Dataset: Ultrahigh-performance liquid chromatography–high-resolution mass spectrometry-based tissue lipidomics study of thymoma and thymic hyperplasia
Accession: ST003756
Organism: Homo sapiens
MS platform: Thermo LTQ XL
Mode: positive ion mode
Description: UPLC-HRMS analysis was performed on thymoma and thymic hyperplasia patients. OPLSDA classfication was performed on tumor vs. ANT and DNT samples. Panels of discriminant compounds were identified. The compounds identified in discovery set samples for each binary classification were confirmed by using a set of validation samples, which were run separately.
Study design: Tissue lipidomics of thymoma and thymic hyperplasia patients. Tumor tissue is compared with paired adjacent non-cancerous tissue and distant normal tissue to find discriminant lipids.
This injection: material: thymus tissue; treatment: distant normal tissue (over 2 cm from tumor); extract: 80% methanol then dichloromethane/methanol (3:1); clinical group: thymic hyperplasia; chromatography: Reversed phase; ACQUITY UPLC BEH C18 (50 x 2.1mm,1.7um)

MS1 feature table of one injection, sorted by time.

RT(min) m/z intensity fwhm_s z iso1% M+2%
5.63 773.568 6.7e3 13 - - -
5.63 167.154 6.6e3 235 - - -
5.63 294.982 5.0e3 27 - - -
5.65 784.546 8.8e3 11 1 44 -
5.65 626.534 3.8e3 13 1 65 -
5.66 470.418 5.2e3 58 - - -
5.70 836.563 1.7e4 11 1 63 -
5.70 386.377 7.3e3 8 - - -
5.72 132.101 6.4e4 12 - - -
5.72 680.580 8.5e3 13 1 51 -
5.74 466.533 1.1e4 9 1 36 -
5.74 862.578 7.7e3 12 1 53 -
5.75 721.583 1.9e4 8 1 32 6
5.79 556.564 4.0e4 9 1 35 -
5.79 100.288 9.1e3 7 - - -
5.79 930.602 6.8e3 9 1 65 -
5.81 118.086 6.8e4 5 - - -
5.81 804.548 9.0e3 9 - - -
5.83 898.534 6.0e3 13 1 48 -
5.83 195.645 4.7e3 12 - - -
5.86 782.535 1.9e4 10 1 51 -
5.86 782.600 1.9e4 15 1 42 -
5.86 783.601 9.4e3 10 - - -
5.86 805.551 4.4e3 13 - - -
5.86 756.591 4.2e3 6 - - -
5.86 782.462 3.7e3 9 - - -
5.88 782.544 1.6e4 15 1 61 -
5.88 196.815 8.4e3 4 - - -
5.88 782.511 4.9e3 16 - - -
5.90 758.559 5.9e4 12 1 15 -
5.90 764.520 2.9e4 9 1 40 -
5.90 540.567 1.4e4 11 1 31 -
5.90 540.496 1.2e4 13 1 37 -
5.90 540.453 3.6e3 4 - - -
5.91 714.504 1.4e4 9 1 38 -
5.93 111.091 6.3e4 5 - - -
5.93 541.549 2.1e4 11 - - -
5.93 198.691 5.7e3 6 - - -
5.93 541.493 5.5e3 7 - - -
5.93 768.550 4.3e3 11 1 48 -
5.95 135.135 6.7e3 11 - - -
5.95 273.493 5.4e3 7 - - -
5.95 715.573 4.7e3 10 - - -
5.97 540.520 5.3e4 11 - - -
5.97 540.551 4.8e4 9 1 34 -
5.97 852.557 3.8e4 8 1 34 8
5.97 566.548 3.3e4 12 1 32 -
5.98 196.812 8.0e3 10 - - -
5.98 540.483 7.3e3 11 - - -
6.04 668.558 5.8e3 10 1 68 -
6.04 231.116 4.8e3 10 - - -
6.04 883.528 4.4e3 14 - - -
6.04 738.504 4.2e3 10 1 46 -
6.05 630.506 4.2e3 13 1 49 -
6.05 931.509 4.0e3 11 - - -
6.05 606.557 3.9e3 8 - - -
6.07 719.568 2.6e4 12 1 34 8
6.07 610.553 6.5e3 10 1 54 -
6.09 103.111 2.2e4 179 - - -
6.09 540.157 5.3e3 11 - - -
6.09 861.545 3.9e3 12 1 78 -
6.11 906.603 1.3e4 13 1 59 18
6.11 658.538 9.1e3 12 1 43 -
6.11 196.814 6.8e3 10 - - -
6.13 214.089 1.0e4 123 - - -
6.13 564.194 6.4e3 11 1 47 25
6.14 240.268 3.7e4 8 1 9 -
6.14 241.252 6.7e3 10 - - -
6.16 283.299 7.5e3 10 - - -
6.16 631.493 5.8e3 11 1 41 -
6.18 760.510 3.2e4 16 1 48 9
6.18 636.569 1.6e4 10 1 34 10
6.20 111.091 7.1e4 20 - - -
6.20 196.816 5.9e3 8 - - -
6.20 686.554 3.9e3 33 - - -
6.22 660.638 1.4e4 64 - - -
6.24 572.486 1.9e4 11 1 24 -
6.24 266.284 7.1e3 9 - - -
6.26 744.552 5.7e4 11 1 28 6
6.26 545.458 5.7e3 33 - - -
6.27 714.505 3.3e4 10 1 37 -
6.27 103.122 5.7e3 31 - - -
6.31 544.455 2.1e4 31 - - -
6.33 111.091 6.8e4 3 1 5 -
6.33 150.112 5.2e3 21 - - -
6.33 1041.702 4.2e3 12 1 88 -
6.35 1024.675 3.1e4 10 1 55 16
6.35 324.216 2.4e4 35 - - -
6.35 632.606 4.6e3 34 - - -
6.37 770.568 2.9e4 12 1 44 10
6.37 858.597 8.5e3 18 1 43 17
6.37 661.641 6.0e3 68 1 28 -
6.37 554.475 3.8e3 9 - - -
6.39 145.169 6.2e4 18 - - -
6.39 582.507 7.7e3 10 1 31 -
6.42 111.091 7.1e4 23 - - -
6.42 792.586 6.9e3 12 1 60 -
6.42 494.564 4.6e3 55 1 36 -
6.46 116.126 4.7e3 10 - - -
6.46 780.550 3.8e3 19 1 57 -
6.48 325.219 3.7e3 33 - - -
6.50 708.508 6.8e3 19 - - -
6.50 555.544 5.8e3 8 1 34 -
6.52 602.564 1.8e4 11 1 38 -
6.52 510.486 1.7e4 9 1 37 -
6.56 196.812 8.3e3 8 - - -
6.57 703.617 2.5e4 14 - - -
6.57 703.508 1.2e4 15 - - -
6.57 813.527 4.2e3 11 - - -
6.57 703.906 3.6e3 10 2 99 -
6.59 715.550 2.3e4 10 2 83 -
6.59 703.325 4.5e3 5 2 107 -
6.59 703.869 4.3e3 6 - - -
6.61 704.599 2.7e4 12 1 22 -
6.61 704.544 1.7e4 13 1 27 -
6.61 175.896 1.2e4 15 - - -
6.61 704.630 1.0e4 12 1 25 -
6.61 1066.832 9.6e3 8 2 114 -
6.61 184.073 6.9e3 23 - - -
6.61 704.646 6.2e3 15 - - -
6.61 176.021 5.5e3 10 - - -
6.61 703.849 5.4e3 8 - - -
6.61 704.705 4.1e3 11 - - -
6.61 704.471 4.0e3 9 - - -
6.61 703.313 4.0e3 10 2 105 -
6.61 703.930 3.8e3 8 2 82 -
6.63 725.553 5.2e4 11 1 32 -
6.63 907.514 1.1e4 12 - - -
6.63 196.814 8.5e3 13 - - -
6.63 841.521 8.0e3 15 1 56 -
6.63 176.146 5.5e3 15 - - -
6.63 703.876 4.6e3 5 3 64 -
6.63 703.813 4.6e3 9 2 63 -
6.63 703.335 4.3e3 11 2 122 -
6.63 703.270 4.0e3 6 2 110 -
6.64 703.601 6.0e4 12 1 36 -
6.64 703.541 3.8e4 13 1 61 12
6.64 703.487 1.3e4 8 1 41 -
6.64 703.671 1.2e4 8 1 34 -
6.64 716.553 8.7e3 10 - - -
6.64 703.473 7.5e3 15 1 60 -
6.64 704.660 7.0e3 9 - - -
6.64 703.400 6.8e3 9 3 111 -
6.64 146.165 4.1e3 9 - - -
6.64 703.298 4.0e3 10 2 96 -
6.64 703.860 4.0e3 11 3 73 -
6.64 776.576 4.0e3 13 1 52 -
6.64 704.695 3.8e3 15 - - -
6.66 703.498 1.3e4 12 1 47 -
6.66 685.564 7.4e3 10 - - -
6.66 273.493 6.4e3 27 - - -
6.66 612.590 4.9e3 10 - - -
6.66 745.541 4.7e3 12 1 41 -
6.66 767.539 4.0e3 9 - - -
6.68 703.517 2.4e4 12 1 45 -
6.68 196.817 8.8e3 5 - - -
6.68 787.527 6.9e3 24 1 36 -
6.68 908.516 4.4e3 13 1 43 -
6.68 703.381 4.2e3 9 3 159 -
6.69 703.629 2.1e4 13 - - -
6.69 198.700 4.4e3 11 - - -
6.69 658.622 4.1e3 49 - - -
6.71 703.528 2.2e4 12 1 44 -
6.73 862.621 2.3e4 10 1 55 15
6.73 786.524 1.4e4 26 - - -
6.73 518.490 7.5e3 10 1 38 -
6.73 755.553 4.0e3 10 2 50 -
6.74 782.493 5.7e3 15 - - -
6.76 768.588 2.6e4 19 1 46 13
6.76 766.537 4.4e3 16 - - -
6.78 196.809 8.2e3 3 - - -
6.78 782.478 4.7e3 8 - - -
6.78 783.645 4.5e3 12 - - -
6.78 782.425 4.3e3 10 - - -
6.80 782.523 1.5e4 7 1 45 -
6.80 782.469 8.1e3 12 1 56 -
6.80 782.657 6.4e3 11 1 74 -
6.80 782.702 3.8e3 7 1 60 -
6.81 783.600 1.3e4 14 1 27 -
6.81 804.547 9.9e3 13 1 68 -
6.81 429.120 4.0e3 5 - - -
6.83 790.534 2.5e4 12 1 48 12
6.83 732.576 1.2e4 14 1 27 -
6.83 732.586 8.9e3 19 1 27 -
6.83 195.645 7.1e3 13 - - -
6.83 732.520 6.6e3 18 1 46 -
6.83 732.613 3.8e3 9 - - -
6.85 898.534 9.8e3 11 1 45 -
6.85 196.807 9.0e3 5 - - -
6.85 754.534 4.2e3 11 1 54 -
6.85 682.361 3.9e3 41 - - -
6.85 783.669 3.6e3 9 - - -
6.86 782.533 2.2e4 14 1 62 20
6.86 783.537 1.0e4 13 1 41 -
6.86 782.684 5.6e3 9 1 47 -
6.86 554.549 4.1e3 10 - - -
6.86 812.593 3.9e3 12 - - -
6.88 782.626 8.8e3 7 - - -
6.88 808.555 7.2e3 15 1 62 -
6.88 782.450 5.2e3 12 - - -
